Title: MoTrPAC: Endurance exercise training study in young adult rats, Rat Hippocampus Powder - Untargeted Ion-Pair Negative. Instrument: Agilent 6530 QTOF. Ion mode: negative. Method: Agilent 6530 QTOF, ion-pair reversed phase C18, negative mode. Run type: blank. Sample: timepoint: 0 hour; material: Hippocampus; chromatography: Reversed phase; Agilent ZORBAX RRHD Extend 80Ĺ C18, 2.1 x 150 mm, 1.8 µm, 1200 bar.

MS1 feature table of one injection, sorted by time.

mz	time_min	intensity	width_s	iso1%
968.560	17.30	9.8e2	8	-
1026.532	17.30	8.9e2	15	-
1014.511	17.30	8.6e2	11	-
777.587	17.30	8.4e2	10	-
683.946	17.30	7.9e2	11	-
846.778	17.30	7.9e2	21	-
998.746	17.30	7.8e2	21	-
895.604	17.30	6.8e2	8	-
835.544	17.31	1.1e3	24	-
926.555	17.31	1.0e3	24	-
754.505	17.31	9.8e2	19	-
823.497	17.31	9.2e2	19	-
911.643	17.31	8.8e2	25	-
562.930	17.31	8.5e2	14	-
1101.711	17.31	8.2e2	9	-
798.554	17.31	6.7e2	12	-
598.971	17.33	1.1e3	26	-
932.562	17.33	1.0e3	42	-
1016.734	17.33	9.3e2	65	-
415.337	17.33	8.5e2	6	-
964.500	17.33	8.4e2	13	-
932.498	17.35	1.5e3	51	-
832.570	17.35	1.0e3	11	-
559.956	17.35	9.9e2	41	-
837.557	17.35	8.8e2	15	-
477.951	17.35	8.2e2	23	-
489.023	17.35	7.0e2	13	-
833.647	17.36	9.9e2	6	-
838.611	17.36	9.0e2	16	-
814.586	17.36	8.2e2	12	-
392.974	17.36	6.3e2	9	-
1115.484	17.38	1.7e3	28	-
835.645	17.38	1.1e3	31	-
758.568	17.38	1.0e3	7	-
1030.507	17.40	1.7e3	27	-
894.630	17.40	1.2e3	20	-
963.571	17.40	8.9e2	11	-
775.587	17.40	8.5e2	5	-
481.121	17.40	7.2e2	11	-
719.536	17.40	7.0e2	8	-
